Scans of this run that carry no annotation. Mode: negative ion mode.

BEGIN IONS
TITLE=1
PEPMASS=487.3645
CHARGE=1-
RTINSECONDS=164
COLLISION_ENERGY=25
304.9118 100
174.9530 92
235.7921 62
239.9233 56
415.6746 55
189.9359 51
252.8890 47
249.7750 43
END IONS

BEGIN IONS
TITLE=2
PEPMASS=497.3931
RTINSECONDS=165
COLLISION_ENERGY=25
170.1160 100
226.8841 67
280.2640 32
292.9302 25
435.2586 25
157.0091 24
360.9120 23
110.9279 21
END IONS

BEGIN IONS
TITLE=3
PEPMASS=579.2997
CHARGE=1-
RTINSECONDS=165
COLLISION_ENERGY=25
126.9032 100
END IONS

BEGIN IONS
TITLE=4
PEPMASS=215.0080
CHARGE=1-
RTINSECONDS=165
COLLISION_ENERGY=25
215.0078 100
215.0570 1
215.1257 1
215.0470 1
214.9691 1
END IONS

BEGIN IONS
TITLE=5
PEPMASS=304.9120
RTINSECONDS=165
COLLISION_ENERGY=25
174.9542 100
146.9592 17
304.9120 4
158.9763 4
END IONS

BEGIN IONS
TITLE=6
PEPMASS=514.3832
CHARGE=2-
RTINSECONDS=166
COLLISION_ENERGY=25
229.3904 100
301.5399 90
759.3688 87
130.3537 78
87.6449 78
136.5791 74
331.2284 69
78.1218 64
311.1702 64
END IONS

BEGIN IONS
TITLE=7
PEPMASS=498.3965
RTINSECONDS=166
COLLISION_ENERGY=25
174.9550 100
230.2481 55
199.3165 44
END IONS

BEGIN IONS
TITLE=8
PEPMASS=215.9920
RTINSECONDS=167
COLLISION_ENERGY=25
215.9914 100
144.0071 2
END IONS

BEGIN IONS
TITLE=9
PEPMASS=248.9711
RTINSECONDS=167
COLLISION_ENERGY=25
248.9713 100
112.9838 71
180.9104 54
198.9209 3
136.9081 3
152.9154 2
END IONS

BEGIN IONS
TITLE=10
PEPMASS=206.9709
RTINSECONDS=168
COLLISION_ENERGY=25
162.9810 100
206.9708 45
118.9912 15
161.0436 4
END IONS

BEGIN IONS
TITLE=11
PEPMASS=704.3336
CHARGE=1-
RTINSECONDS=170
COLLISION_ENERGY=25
112.9838 100
180.9713 7
END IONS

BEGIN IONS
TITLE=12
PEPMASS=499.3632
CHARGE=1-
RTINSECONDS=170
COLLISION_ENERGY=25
255.2312 100
125.0952 91
261.1322 51
187.0957 51
499.3643 44
243.1215 40
294.8853 39
174.9544 14
226.9646 10
144.8883 10
304.9108 9
356.6614 9
110.9299 8
318.7101 8
81.0937 8
110.9409 7
END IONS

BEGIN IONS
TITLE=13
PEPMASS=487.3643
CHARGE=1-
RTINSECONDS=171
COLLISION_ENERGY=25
304.9110 100
174.9534 89
288.9331 87
178.2104 78
END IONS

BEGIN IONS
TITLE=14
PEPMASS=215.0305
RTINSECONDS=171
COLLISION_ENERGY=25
215.0078 100
215.0573 1
215.0467 1
214.9594 1
215.1257 1
END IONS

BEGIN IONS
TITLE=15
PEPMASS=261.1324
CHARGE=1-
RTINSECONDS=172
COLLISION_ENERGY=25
187.0958 100
261.1324 58
125.0954 47
214.9233 20
126.9033 11
90.9319 5
83.0488 5
146.9217 4
144.8813 4
159.0643 4
80.9599 4
110.0407 4
END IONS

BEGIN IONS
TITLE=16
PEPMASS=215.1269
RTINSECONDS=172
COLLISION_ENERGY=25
215.0078 100
215.0568 1
215.1260 1
215.0470 1
214.9592 1
END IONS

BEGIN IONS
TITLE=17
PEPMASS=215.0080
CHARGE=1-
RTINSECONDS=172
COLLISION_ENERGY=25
215.0078 100
215.0569 1
215.0470 1
END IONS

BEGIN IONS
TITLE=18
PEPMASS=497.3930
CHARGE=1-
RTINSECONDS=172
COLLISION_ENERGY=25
170.1163 100
280.2614 49
110.9278 19
157.0095 18
109.8930 17
428.6631 16
144.8907 16
135.1297 15
273.7629 15
END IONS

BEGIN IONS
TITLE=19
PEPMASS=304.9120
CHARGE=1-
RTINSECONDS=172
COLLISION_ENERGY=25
174.9542 100
146.9593 19
304.9111 4
END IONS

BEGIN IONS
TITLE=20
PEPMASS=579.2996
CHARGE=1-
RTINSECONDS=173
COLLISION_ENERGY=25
126.9032 100
227.0336 19
301.5498 14
227.0552 12
149.6186 9
77.2364 8
78.6594 8
107.3085 8
120.8116 7
END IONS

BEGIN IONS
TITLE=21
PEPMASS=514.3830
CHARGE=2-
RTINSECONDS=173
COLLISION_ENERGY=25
301.5280 100
269.1491 56
301.5607 51
91.8516 49
166.5013 49
123.3996 47
228.1819 47
240.8410 45
144.8880 44
298.9097 44
100.0371 40
184.2798 39
202.7702 39
END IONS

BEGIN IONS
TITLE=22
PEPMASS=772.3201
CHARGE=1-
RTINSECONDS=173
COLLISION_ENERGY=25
112.9838 100
248.8986 13
180.9712 9
248.9580 7
180.9124 4
END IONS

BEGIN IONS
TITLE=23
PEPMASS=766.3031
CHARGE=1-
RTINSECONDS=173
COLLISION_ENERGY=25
174.9542 100
242.9418 10
146.9592 6
END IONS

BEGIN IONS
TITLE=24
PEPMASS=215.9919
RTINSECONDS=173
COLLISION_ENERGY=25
215.9918 100
144.0069 2
END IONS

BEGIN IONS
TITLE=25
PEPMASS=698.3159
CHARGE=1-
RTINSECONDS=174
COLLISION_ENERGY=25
174.9541 100
146.9594 24
174.9799 3
END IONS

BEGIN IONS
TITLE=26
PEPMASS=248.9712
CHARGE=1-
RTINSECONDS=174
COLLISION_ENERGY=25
248.9713 100
112.9838 52
180.9104 39
198.9215 2
END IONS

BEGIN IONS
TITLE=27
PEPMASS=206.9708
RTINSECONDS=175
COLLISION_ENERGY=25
162.9810 100
206.9707 48
118.9912 15
161.0436 4
END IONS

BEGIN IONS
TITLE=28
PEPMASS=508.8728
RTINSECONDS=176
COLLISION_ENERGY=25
283.2621 100
224.0674 9
END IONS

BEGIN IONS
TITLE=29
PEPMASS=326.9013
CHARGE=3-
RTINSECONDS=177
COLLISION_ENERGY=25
146.9367 100
190.9263 91
102.9471 17
283.2417 16
174.9548 13
282.8513 8
299.2166 7
146.3064 7
624.3903 6
742.5535 6
307.0060 6
533.0377 6
78.2127 6
234.3541 6
313.2379 5
END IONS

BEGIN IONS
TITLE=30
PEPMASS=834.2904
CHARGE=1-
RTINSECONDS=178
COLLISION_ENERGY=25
174.9541 100
242.9413 44
146.9596 9
168.0422 5
END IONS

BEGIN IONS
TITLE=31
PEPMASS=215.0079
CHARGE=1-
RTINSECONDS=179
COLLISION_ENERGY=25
215.0078 100
214.9587 1
215.0564 1
215.0465 1
END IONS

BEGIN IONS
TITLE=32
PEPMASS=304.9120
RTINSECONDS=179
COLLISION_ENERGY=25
174.9542 100
146.9592 17
158.9764 4
304.9135 3
END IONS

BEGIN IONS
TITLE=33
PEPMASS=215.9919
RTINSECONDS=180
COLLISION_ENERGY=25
215.9919 100
144.0072 2
END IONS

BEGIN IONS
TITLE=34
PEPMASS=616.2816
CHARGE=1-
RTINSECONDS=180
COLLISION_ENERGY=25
480.3062 100
283.2621 56
548.2879 16
196.0361 9
112.9838 6
320.2637 4
END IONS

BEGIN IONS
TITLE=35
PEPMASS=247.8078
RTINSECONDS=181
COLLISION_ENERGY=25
247.8079 100
201.9997 3
86.8990 3
END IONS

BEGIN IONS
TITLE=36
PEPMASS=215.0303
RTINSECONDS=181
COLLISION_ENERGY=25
215.0078 100
214.9585 1
215.0465 1
215.1259 1
215.0560 1
END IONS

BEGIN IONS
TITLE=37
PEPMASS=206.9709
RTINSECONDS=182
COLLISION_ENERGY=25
162.9809 100
206.9707 44
118.9911 14
161.0434 4
END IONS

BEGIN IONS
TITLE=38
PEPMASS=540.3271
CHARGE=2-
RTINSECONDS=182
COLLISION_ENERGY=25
480.3065 100
255.2307 52
283.2616 12
480.3807 8
192.1246 5
110.9303 5
819.1693 5
129.7684 4
94.6438 4
352.6457 4
91.7769 4
134.3242 4
96.7485 4
END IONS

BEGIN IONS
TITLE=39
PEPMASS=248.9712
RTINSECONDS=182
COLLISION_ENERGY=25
248.9712 100
112.9838 41
180.9103 34
226.7545 3
198.9207 2
END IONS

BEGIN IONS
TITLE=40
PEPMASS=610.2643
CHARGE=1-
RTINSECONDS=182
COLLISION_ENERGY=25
564.2579 100
297.9991 46
196.0365 14
518.2522 12
279.9899 12
223.9613 8
249.2079 4
283.2041 4
END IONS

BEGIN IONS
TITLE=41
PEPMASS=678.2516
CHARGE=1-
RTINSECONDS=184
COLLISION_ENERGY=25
564.2585 100
325.9942 29
413.2196 20
297.9992 14
632.2517 9
365.9862 7
304.9351 7
518.2540 5
310.1563 5
176.1362 4
END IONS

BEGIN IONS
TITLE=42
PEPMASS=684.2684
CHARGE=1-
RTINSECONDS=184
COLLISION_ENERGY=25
480.3061 100
283.2626 40
548.2882 21
112.9840 15
371.9412 8
196.0367 5
END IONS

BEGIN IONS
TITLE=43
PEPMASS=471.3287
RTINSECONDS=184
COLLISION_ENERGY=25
471.3303 100
97.0640 25
255.2318 21
113.0225 18
159.0637 13
215.0902 12
358.2267 10
75.0070 8
174.9540 8
204.9749 8
422.8519 7
275.0585 7
300.7086 7
153.8552 7
129.8797 6
83.0900 6
END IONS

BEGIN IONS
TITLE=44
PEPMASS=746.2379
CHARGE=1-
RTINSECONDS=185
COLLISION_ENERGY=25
564.2584 100
304.9342 37
632.2484 37
325.9947 33
372.9223 29
236.9460 25
174.9548 23
413.2196 22
432.1562 11
678.2523 11
307.3642 10
168.0421 10
265.2591 10
359.0502 10
END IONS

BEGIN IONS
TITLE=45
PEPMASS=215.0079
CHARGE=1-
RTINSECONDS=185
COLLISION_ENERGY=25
215.0078 100
214.9585 1
215.0465 1
215.0561 1
215.1268 1
END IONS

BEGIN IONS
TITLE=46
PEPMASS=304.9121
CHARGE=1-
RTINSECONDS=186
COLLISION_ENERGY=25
174.9542 100
146.9592 16
304.9112 5
158.9769 3
END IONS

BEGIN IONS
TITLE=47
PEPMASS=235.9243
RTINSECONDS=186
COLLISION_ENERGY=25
168.0262 100
103.9185 80
87.9235 21
146.9370 19
190.9269 18
228.5502 17
123.9449 15
124.0060 11
112.3234 8
93.9211 7
149.2233 7
110.9362 7
END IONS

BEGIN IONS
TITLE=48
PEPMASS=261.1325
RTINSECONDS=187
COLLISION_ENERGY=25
187.0956 100
261.1328 60
125.0952 45
214.9244 15
216.9404 5
126.9036 5
144.8833 5
90.9319 3
END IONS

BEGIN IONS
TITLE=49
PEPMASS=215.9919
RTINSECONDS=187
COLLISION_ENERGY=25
215.9914 100
144.0073 2
172.0021 1
END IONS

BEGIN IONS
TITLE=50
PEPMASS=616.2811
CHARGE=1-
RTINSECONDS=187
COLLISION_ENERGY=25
480.3062 100
283.2619 53
548.2863 22
196.0361 7
480.2274 5
112.9842 5
END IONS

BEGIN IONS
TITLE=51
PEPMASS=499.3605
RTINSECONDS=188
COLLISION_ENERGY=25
255.2310 100
125.0953 94
187.0955 57
499.3618 56
261.1328 49
243.1216 39
294.8853 30
174.9543 18
229.1931 13
304.9154 13
229.2169 10
226.9625 10
161.7952 8
101.0040 8
END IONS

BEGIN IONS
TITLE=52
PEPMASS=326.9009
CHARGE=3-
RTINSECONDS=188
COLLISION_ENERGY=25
146.9366 100
190.9265 85
102.9471 15
227.6781 12
174.9542 11
282.8511 10
283.2415 9
301.5486 6
112.9833 6
114.4260 4
140.4143 4
197.2005 4
172.8393 4
92.6266 4
99.7510 4
215.1511 4
END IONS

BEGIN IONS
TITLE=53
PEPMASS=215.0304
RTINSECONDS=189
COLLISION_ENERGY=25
215.0078 100
215.0570 1
215.0468 1
215.1263 1
214.9690 1
END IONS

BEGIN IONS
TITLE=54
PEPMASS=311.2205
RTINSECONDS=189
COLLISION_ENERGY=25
174.9541 100
311.2204 25
146.9592 10
293.2105 5
282.8724 5
END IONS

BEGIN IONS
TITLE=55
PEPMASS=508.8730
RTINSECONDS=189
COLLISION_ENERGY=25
283.2622 100
304.9115 12
224.0676 8
174.9544 4
END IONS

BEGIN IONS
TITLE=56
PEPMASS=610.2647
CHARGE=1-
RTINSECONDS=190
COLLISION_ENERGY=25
564.2579 100
297.9995 36
518.2537 15
196.0370 12
166.9089 12
END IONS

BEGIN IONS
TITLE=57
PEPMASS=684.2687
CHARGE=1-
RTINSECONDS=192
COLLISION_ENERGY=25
480.3053 100
283.2624 43
548.2898 22
112.9838 20
196.0367 10
638.1905 7
174.9539 5
END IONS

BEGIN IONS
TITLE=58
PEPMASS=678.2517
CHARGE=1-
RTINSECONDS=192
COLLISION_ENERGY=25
564.2570 100
325.9941 29
413.2181 13
632.2327 13
297.9995 11
174.9536 9
283.2607 9
549.2322 9
229.8122 9
343.2586 8
161.9779 7
228.0252 7
END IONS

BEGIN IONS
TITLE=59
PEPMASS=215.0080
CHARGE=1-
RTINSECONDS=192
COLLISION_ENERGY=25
215.0078 100
214.9580 1
215.1260 1
215.0558 1
END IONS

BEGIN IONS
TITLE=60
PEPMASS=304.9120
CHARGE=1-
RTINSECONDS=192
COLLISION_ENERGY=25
174.9543 100
146.9594 17
304.9134 4
END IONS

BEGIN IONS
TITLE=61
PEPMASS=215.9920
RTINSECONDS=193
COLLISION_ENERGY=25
215.9915 100
144.0069 2
END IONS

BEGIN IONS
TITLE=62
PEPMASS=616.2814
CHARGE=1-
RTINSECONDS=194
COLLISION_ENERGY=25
480.3060 100
283.2623 50
548.2894 22
112.9845 12
110.9305 10
502.2761 9
138.0638 7
END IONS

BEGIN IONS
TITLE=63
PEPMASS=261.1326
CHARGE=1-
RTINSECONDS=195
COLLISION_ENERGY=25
187.0957 100
261.1325 61
125.0954 48
214.9241 15
126.9031 9
216.9191 6
90.9316 5
178.1240 4
191.9435 4
104.9153 4
122.8377 4
END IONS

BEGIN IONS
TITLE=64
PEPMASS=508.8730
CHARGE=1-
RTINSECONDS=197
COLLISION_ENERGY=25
283.2623 100
304.9123 46
174.9538 16
224.0672 9
310.8687 4
END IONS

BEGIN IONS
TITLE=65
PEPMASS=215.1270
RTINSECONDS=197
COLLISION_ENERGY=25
215.0079 100
214.9581 1
215.0468 1
215.0559 1
215.1258 1
END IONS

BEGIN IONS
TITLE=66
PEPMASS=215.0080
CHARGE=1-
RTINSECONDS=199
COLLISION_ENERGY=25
215.0078 100
214.9589 1
215.1252 1
215.0562 1
END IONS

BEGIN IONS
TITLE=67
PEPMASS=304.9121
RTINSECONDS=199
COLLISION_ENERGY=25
174.9541 100
146.9593 18
304.9117 5
158.9767 3
END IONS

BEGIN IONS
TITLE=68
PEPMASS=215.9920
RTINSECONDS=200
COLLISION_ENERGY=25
215.9913 100
144.0071 2
END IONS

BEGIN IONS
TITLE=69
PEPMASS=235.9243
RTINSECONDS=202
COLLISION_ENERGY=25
168.0257 100
103.9184 66
190.9267 17
87.9238 16
146.9370 14
124.0056 13
123.9443 9
87.6457 8
126.2078 7
104.4251 6
173.3799 6
76.0240 6
END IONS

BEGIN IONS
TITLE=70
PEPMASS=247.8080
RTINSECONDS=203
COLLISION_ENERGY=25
247.8078 100
110.9258 3
180.0314 3
190.0903 3
200.2157 3
END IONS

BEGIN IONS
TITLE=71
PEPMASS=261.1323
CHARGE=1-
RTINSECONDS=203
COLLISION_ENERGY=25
187.0957 100
261.1328 50
125.0955 38
214.9245 14
126.9032 13
90.9319 4
181.0469 4
99.9183 3
END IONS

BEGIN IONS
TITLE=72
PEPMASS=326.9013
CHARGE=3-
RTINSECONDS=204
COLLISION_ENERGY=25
146.9367 100
190.9263 86
102.9470 17
174.9546 11
228.4064 10
282.8489 8
301.5363 7
254.8569 6
112.9834 6
146.9582 5
970.3052 4
88.4082 4
674.4990 4
87.0576 4
141.7317 4
533.0507 4
104.2511 4
115.7582 4
END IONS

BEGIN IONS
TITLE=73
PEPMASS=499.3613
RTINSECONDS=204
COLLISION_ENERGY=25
255.2305 100
125.0954 85
261.1325 53
499.3615 47
187.0957 47
243.1224 47
294.8853 37
174.9540 21
304.9108 15
158.9763 10
283.2622 8
164.9264 8
160.1229 7
377.4607 7
372.6714 7
380.9974 6
END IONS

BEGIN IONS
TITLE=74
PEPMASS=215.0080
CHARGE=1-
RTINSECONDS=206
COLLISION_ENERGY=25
215.0078 100
215.0567 1
215.0468 1
215.1261 1
214.9584 1
END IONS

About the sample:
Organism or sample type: Mus musculus
Mass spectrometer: Thermo Q Exactive Plus Orbitrap
Preparation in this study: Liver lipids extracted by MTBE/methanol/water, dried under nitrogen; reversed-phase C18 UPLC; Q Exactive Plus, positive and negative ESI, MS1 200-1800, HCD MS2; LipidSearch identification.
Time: 16 weeks
Treatment: normal diet
Material: liver
Method: negative mode, reversed phase C18
Genotype: LBP overexpression knock-in (LBP KI/KI)
Title: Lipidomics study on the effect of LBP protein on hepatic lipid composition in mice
